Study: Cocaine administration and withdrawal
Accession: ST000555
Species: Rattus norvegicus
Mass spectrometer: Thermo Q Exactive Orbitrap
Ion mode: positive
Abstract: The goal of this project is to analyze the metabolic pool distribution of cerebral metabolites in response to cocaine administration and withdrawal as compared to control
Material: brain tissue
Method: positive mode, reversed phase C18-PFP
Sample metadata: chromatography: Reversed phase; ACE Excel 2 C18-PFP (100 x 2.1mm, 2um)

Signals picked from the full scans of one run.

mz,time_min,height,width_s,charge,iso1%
528.0,5.07,3.0e4,2,-,-
357.2,5.08,2.9e4,3,-,-
389.2,5.08,8.6e4,2,1,25
299.1,5.08,7.0e4,2,-,-
339.3,5.08,6.9e4,2,1,34
391.3,5.08,5.4e4,2,1,32
216.2,5.08,5.3e4,12,-,-
393.2,5.08,4.4e4,2,-,-
353.3,5.08,4.0e4,2,1,38
373.3,5.08,3.8e4,3,-,-
273.2,5.08,2.6e4,13,-,-
284.1,5.09,7.7e4,3,-,-
525.4,5.09,4.4e4,4,1,48
267.2,5.10,6.4e4,3,-,-
194.5,5.10,4.0e4,4,-,-
262.1,5.11,1.1e5,2,-,-
519.8,5.11,1.0e5,2,-,-
454.1,5.11,4.7e4,2,1,38
302.1,5.11,4.5e4,3,-,-
223.2,5.11,3.8e4,26,-,-
426.4,5.11,3.2e4,4,-,-
459.4,5.11,3.0e4,2,-,-
358.2,5.11,2.7e4,4,-,-
347.2,5.11,8.4e4,2,1,36
570.1,5.11,7.9e4,2,1,44
545.4,5.11,6.7e4,2,1,45
341.2,5.11,6.5e4,2,-,-
245.1,5.11,5.8e4,3,-,-
523.2,5.11,5.0e4,2,1,37
383.8,5.11,4.1e4,4,-,-
503.1,5.11,3.3e4,3,-,-
553.9,5.11,3.1e4,3,1,48
575.5,5.11,3.1e4,3,-,-
277.1,5.12,3.8e4,8,-,-
95.1,5.12,3.2e4,3,-,-
412.1,5.12,3.1e4,4,-,-
388.4,5.12,2.9e4,3,-,-
512.1,5.13,4.0e4,2,1,42
305.5,5.13,3.7e4,5,-,-
283.3,5.14,1.1e5,2,-,-
228.3,5.14,5.1e4,3,-,-
251.2,5.14,4.5e4,7,-,-
244.1,5.14,8.1e4,3,-,-
621.4,5.14,4.2e4,3,-,-
616.3,5.14,3.7e4,3,-,-
243.1,5.15,7.4e4,3,-,-
265.2,5.15,6.6e4,3,-,-
225.1,5.15,6.4e4,2,-,-
259.3,5.15,6.1e4,3,-,-
242.3,5.15,4.5e4,3,-,-
276.1,5.15,3.5e4,4,-,-
328.2,5.15,3.2e4,7,-,-
275.2,5.15,2.8e4,8,-,-
136.2,5.15,2.6e4,10,-,-
354.2,5.16,1.1e5,2,1,34
359.3,5.16,1.1e5,2,-,-
200.9,5.16,8.7e4,18,-,-
236.2,5.16,4.8e4,3,-,-
383.2,5.16,4.6e4,3,-,-
327.2,5.16,4.4e4,3,-,-
595.3,5.16,3.8e4,2,-,-
596.3,5.16,3.2e4,7,-,-
395.2,5.16,3.1e4,4,-,-
344.1,5.16,2.8e4,10,-,-
647.0,5.16,8.7e4,3,1,33
648.2,5.16,6.0e4,4,-,-
598.1,5.16,3.9e4,1,1,56
377.1,5.16,3.8e4,2,-,-
384.1,5.16,3.6e4,2,-,-
237.2,5.16,3.4e4,19,-,-
670.2,5.16,3.2e4,1,-,-
322.3,5.16,2.7e4,2,-,-
646.0,5.17,3.2e4,3,-,-
192.2,5.17,2.9e4,26,-,-
402.3,5.17,2.6e4,4,-,-
320.0,5.18,9.9e4,2,1,32
343.2,5.18,4.7e4,5,-,-
466.1,5.18,4.3e4,4,-,-
213.2,5.18,3.1e4,10,-,-
392.0,5.18,2.7e4,4,-,-
331.5,5.18,1.0e5,3,-,-
297.2,5.18,6.7e4,2,-,-
650.7,5.18,4.9e4,3,1,50
235.2,5.19,1.1e5,2,-,-
342.0,5.20,1.1e5,2,-,-
426.2,5.20,1.1e5,2,1,32
642.2,5.20,1.1e5,2,1,34
534.0,5.20,5.2e4,2,1,31
456.5,5.20,4.2e4,2,-,-
611.4,5.20,4.1e4,6,-,-
617.5,5.20,3.5e4,4,1,52
614.2,5.20,3.4e4,2,1,49
221.2,5.20,2.7e4,26,-,-
679.5,5.20,2.6e4,2,1,55
104.3,5.21,5.4e4,19,-,-
347.2,5.21,4.4e4,2,-,-
194.3,5.21,3.2e4,10,-,-
452.2,5.21,2.7e4,4,-,-
298.1,5.21,5.7e4,4,-,-
281.2,5.21,5.3e4,4,-,-
95.8,5.22,9.4e4,4,-,-
219.2,5.22,3.4e4,6,-,-
95.2,5.23,5.1e4,3,-,-
590.0,5.23,5.0e4,2,-,-
365.2,5.23,4.2e4,2,-,-
257.0,5.23,3.6e4,14,-,-
314.1,5.24,8.8e4,2,-,-
319.2,5.24,4.9e4,1,-,-
423.2,5.24,3.9e4,5,-,-
315.1,5.24,3.7e4,2,-,-
666.9,5.24,3.7e4,3,-,-
268.2,5.24,4.9e4,3,-,-
737.4,5.25,2.8e4,4,-,-
301.2,5.26,1.2e5,3,-,-
463.3,5.26,8.0e4,2,-,-
420.0,5.26,7.7e4,2,1,44
445.3,5.26,7.5e4,2,1,31
450.1,5.26,5.2e4,2,-,-
451.2,5.26,5.1e4,2,-,-
492.1,5.26,4.7e4,2,-,-
372.0,5.26,4.3e4,2,-,-
465.1,5.26,3.1e4,2,-,-
536.8,5.26,2.8e4,3,-,-
329.3,5.26,5.6e4,8,-,-
429.3,5.26,5.5e4,2,-,-
392.2,5.26,4.4e4,2,-,-
422.3,5.26,3.7e4,4,-,-
479.2,5.26,3.1e4,2,-,-
367.3,5.26,2.8e4,2,-,-
430.3,5.26,2.8e4,5,-,-
476.3,5.26,2.7e4,3,-,-
406.3,5.27,2.8e4,3,-,-
101.2,5.28,1.2e5,8,-,-
105.1,5.28,7.4e4,8,-,-
295.3,5.28,6.5e4,3,-,-
95.4,5.28,6.0e4,2,-,-
299.2,5.28,5.5e4,3,-,-
255.1,5.28,5.0e4,2,-,-
296.0,5.28,4.1e4,3,-,-
655.3,5.28,3.8e4,2,-,-
271.2,5.28,3.2e4,3,-,-
417.0,5.28,3.0e4,3,-,-
646.2,5.28,3.0e4,2,-,-
543.4,5.28,3.8e4,7,-,-
294.2,5.28,3.2e4,5,-,-
554.4,5.28,3.0e4,7,-,-
795.8,5.28,2.6e4,3,-,-
399.2,5.29,6.3e4,2,-,-
191.2,5.29,5.8e4,7,-,-
665.7,5.29,5.4e4,5,-,-
538.3,5.29,5.3e4,3,1,41
619.6,5.29,4.1e4,4,-,-
603.7,5.29,3.5e4,3,-,-
387.4,5.29,3.4e4,4,-,-
558.6,5.29,3.3e4,3,-,-
604.6,5.29,3.0e4,4,-,-
470.3,5.29,2.7e4,4,-,-
200.2,5.30,4.6e4,4,-,-
223.2,5.30,3.0e4,7,-,-
358.2,5.31,2.8e4,3,-,-
370.5,5.31,2.6e4,6,-,-
340.1,5.31,5.1e4,2,-,-
345.2,5.31,4.8e4,3,-,-
691.7,5.31,4.0e4,1,-,-
168.3,5.31,2.8e4,5,-,-
153.2,5.31,2.6e4,7,-,-
308.2,5.32,3.4e4,6,-,-
352.2,5.32,3.1e4,5,-,-
528.3,5.32,3.1e4,5,-,-
310.3,5.32,2.8e4,3,-,-
371.4,5.33,4.7e4,5,-,-
95.6,5.33,4.5e4,5,-,-
390.2,5.33,2.7e4,5,-,-
621.6,5.33,2.7e4,7,1,62
200.9,5.34,6.8e4,8,-,-
273.2,5.34,5.0e4,5,-,-
329.6,5.34,4.4e4,4,-,-
195.0,5.34,4.1e4,7,-,-
371.2,5.34,3.7e4,7,-,-
596.5,5.34,2.9e4,5,1,47
882.1,5.34,2.8e4,4,-,-
577.3,5.34,2.6e4,6,-,-
666.1,5.34,1.0e5,5,-,-
718.2,5.34,5.4e4,2,1,51
252.2,5.34,3.8e4,2,-,-
641.7,5.34,3.7e4,4,-,-
274.3,5.34,3.6e4,10,-,-
207.2,5.34,3.5e4,3,-,-
264.1,5.34,3.3e4,5,-,-
588.1,5.34,2.9e4,6,-,-
260.0,5.34,2.8e4,3,-,-
160.3,5.35,5.1e4,30,-,-
257.0,5.35,4.6e4,7,-,-
357.3,5.35,3.9e4,7,-,-
636.3,5.36,5.5e4,7,-,-
309.3,5.36,5.4e4,2,-,-
287.1,5.36,3.3e4,5,-,-
293.2,5.36,3.2e4,4,-,-
662.5,5.36,2.8e4,3,-,-
303.5,5.36,2.6e4,3,-,-
